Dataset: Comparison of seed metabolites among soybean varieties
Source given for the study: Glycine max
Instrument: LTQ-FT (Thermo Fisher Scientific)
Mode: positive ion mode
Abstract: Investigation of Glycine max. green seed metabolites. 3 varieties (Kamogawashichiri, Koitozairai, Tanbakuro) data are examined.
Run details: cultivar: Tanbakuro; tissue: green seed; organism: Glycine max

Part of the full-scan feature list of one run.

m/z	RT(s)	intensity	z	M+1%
1039.613	2025	1.3e4	1	50
404.207	2025	9.5e3	-	-
519.757	2025	7.0e3	2	48
1039.906	2025	5.5e3	2	200
761.448	2025	5.4e3	-	-
1039.944	2025	5.2e3	2	201
1040.072	2028	1.1e4	3	103
1056.574	2028	6.0e3	1	43
249.206	2028	5.7e3	-	-
235.181	2039	1.3e4	-	-
1139.654	2052	9.3e3	1	65
810.917	2059	1.4e4	-	-
1118.691	2064	5.2e3	-	-
694.401	2067	5.4e3	-	-
235.181	2076	1.4e4	-	-
380.032	2078	1.1e4	-	-
923.500	2080	4.8e5	1	54
923.529	2080	6.1e4	1	47
461.744	2080	2.2e4	2	47
461.737	2080	2.2e4	2	51
461.752	2080	2.1e4	2	42
461.766	2080	9.2e3	2	37
307.835	2080	6.9e3	3	44
925.481	2080	6.1e3	-	-
1384.748	2080	5.6e3	2	89
461.716	2080	5.2e3	2	50
376.038	2082	2.1e4	1	13
235.180	2090	1.6e4	-	-
476.277	2103	7.0e3	1	28
609.281	2108	4.5e4	-	-
715.556	2108	3.2e4	1	27
235.180	2108	1.6e4	1	17
714.519	2112	8.5e3	-	-
893.469	2122	1.7e4	1	52
894.523	2122	8.9e3	1	21
893.571	2122	5.2e3	1	50
446.732	2122	5.1e3	2	53
893.490	2125	1.4e5	1	55
893.992	2125	2.7e4	1	21
910.518	2125	6.8e3	1	46
446.739	2125	5.9e3	2	52
235.181	2130	1.4e4	1	24
714.552	2137	5.7e4	-	-
476.277	2142	8.9e3	1	27
714.483	2149	5.9e3	-	-
235.181	2156	1.6e4	-	-
378.035	2166	1.5e4	-	-
714.506	2169	8.3e3	-	-
810.415	2171	1.6e4	-	-
811.419	2178	6.4e3	-	-
235.180	2190	1.7e4	-	-
380.032	2192	1.0e4	1	24
625.276	2199	8.8e3	-	-
235.180	2206	1.7e4	1	16
380.032	2225	9.8e3	-	-
518.324	2234	4.1e4	1	23
332.280	2252	5.9e3	1	31
478.293	2256	3.2e4	1	27
376.306	2258	5.9e3	1	28
739.533	2267	6.7e3	-	-
235.180	2271	1.6e4	-	-
235.181	2282	1.6e4	-	-
518.324	2284	2.8e4	1	12
519.327	2286	6.9e3	-	-
497.294	2288	6.9e3	-	-
497.311	2290	5.9e4	1	18
515.322	2290	3.6e4	1	21
532.348	2290	2.8e4	1	34
1252.823	2290	1.5e4	1	69
353.269	2290	7.9e3	-	-
1046.663	2290	7.2e3	1	76
515.332	2290	6.1e3	-	-
1029.637	2290	6.1e3	-	-
532.329	2290	5.4e3	1	29
380.032	2297	9.5e3	-	-
235.180	2303	1.7e4	-	-
378.035	2303	1.6e4	-	-
738.471	2303	1.2e4	-	-
738.543	2303	1.1e4	1	42
478.293	2303	1.0e4	1	28
739.511	2305	5.3e4	-	-
756.554	2307	8.8e3	-	-
739.475	2309	6.0e3	1	29
738.453	2311	7.0e3	-	-
599.409	2311	5.4e3	1	31
738.433	2313	8.3e3	-	-
235.180	2323	1.8e4	-	-
515.322	2327	9.7e3	-	-
738.507	2341	1.1e5	-	-
235.180	2341	1.7e4	1	15
781.558	2343	1.4e4	-	-
738.530	2343	1.0e4	-	-
235.181	2349	1.4e4	-	-
740.514	2351	1.3e4	1	22
380.032	2358	1.1e4	-	-
235.181	2364	1.6e4	1	16
738.484	2372	7.8e3	-	-
235.181	2374	1.6e4	1	14
780.568	2380	7.6e3	-	-
780.554	2392	3.2e4	-	-
780.514	2394	5.6e3	-	-
235.181	2396	1.6e4	-	-
380.032	2420	1.0e4	-	-
235.180	2422	1.7e4	-	-
746.506	2433	5.1e3	-	-
376.038	2436	1.9e4	-	-
534.364	2449	5.5e3	-	-
260.165	2449	5.1e3	2	51
520.351	2451	1.1e4	-	-
235.180	2453	1.8e4	-	-
520.303	2453	9.5e3	1	17
520.313	2453	9.4e3	1	17
1141.659	2453	5.1e3	-	-
520.340	2455	1.4e5	1	34
520.322	2455	1.9e4	1	20
454.293	2455	9.0e3	-	-
521.354	2455	6.7e3	-	-
260.166	2455	5.2e3	2	49
686.484	2469	5.6e3	-	-
235.180	2489	1.9e4	-	-
235.181	2497	1.5e4	-	-
685.481	2507	9.4e3	-	-
745.502	2509	1.2e4	-	-
702.507	2509	5.7e3	-	-
833.518	2512	9.8e3	-	-
599.410	2529	9.7e3	1	27
520.340	2532	4.1e4	1	39
520.322	2532	5.2e3	1	29
520.350	2536	5.5e3	-	-
380.032	2573	1.2e4	-	-
736.492	2578	6.5e4	1	37
736.455	2587	6.2e3	-	-
235.180	2589	1.7e4	1	15
235.181	2594	1.4e4	1	19
736.531	2596	6.6e3	1	22
380.032	2598	1.3e4	-	-
674.440	2600	5.6e3	1	36
376.038	2605	3.4e4	-	-
1118.722	2605	3.2e4	1	67
775.536	2605	2.8e4	-	-
954.616	2605	1.7e4	1	66
378.025	2605	5.7e3	1	22
378.035	2607	2.6e4	-	-
938.592	2607	7.3e3	-	-
1118.691	2612	6.8e3	-	-
613.483	2616	6.3e4	1	38
937.589	2616	1.5e4	-	-
380.032	2616	1.2e4	-	-
1120.729	2616	7.7e3	1	25
776.539	2619	1.4e4	-	-
1132.742	2631	1.0e4	-	-
235.181	2636	1.8e4	-	-
379.039	2638	5.7e3	-	-
235.180	2641	1.8e4	-	-
380.032	2645	1.8e4	-	-
235.180	2648	3.2e4	1	15
610.284	2648	1.3e4	-	-
338.342	2653	1.7e4	1	22
833.518	2682	5.1e3	-	-
235.180	2687	1.6e4	-	-
583.415	2710	7.3e3	1	61
235.180	2726	1.7e4	-	-
778.538	2763	2.3e4	1	38
932.631	2766	6.1e3	1	62
376.038	2768	2.2e4	-	-
753.553	2784	6.9e3	-	-
380.032	2805	1.3e4	-	-
235.181	2813	1.8e4	-	-
712.536	2813	9.6e3	1	29
235.180	2827	1.9e4	-	-
235.180	2848	2.0e4	-	-
391.284	2856	2.5e4	1	19
1123.709	2861	5.2e3	-	-
380.032	2866	1.3e4	-	-
378.035	2878	2.1e4	-	-
741.526	2878	9.9e3	1	26
740.523	2886	2.4e4	-	-
235.181	2889	1.9e4	1	17
1139.654	2891	2.4e4	-	-
235.180	2894	2.0e4	1	16
1123.709	2897	6.0e3	1	63
235.180	2902	1.9e4	-	-
235.181	2932	1.6e4	-	-
380.032	2934	1.1e4	-	-
235.180	2945	1.9e4	-	-
235.181	2959	1.6e4	1	20
1123.709	2964	6.4e3	-	-
235.180	2980	1.8e4	-	-
235.180	2999	1.9e4	-	-
709.481	3004	7.0e3	-	-
716.523	3040	2.3e4	1	50
380.032	3053	9.8e3	-	-
235.180	3067	1.8e4	-	-
1134.748	3067	5.4e3	1	29
1133.745	3075	1.0e4	-	-
1132.741	3083	1.3e4	-	-
794.578	3083	1.3e4	1	48
1102.701	3094	1.3e4	1	36
616.502	3099	5.1e3	1	24
380.032	3105	1.2e4	-	-
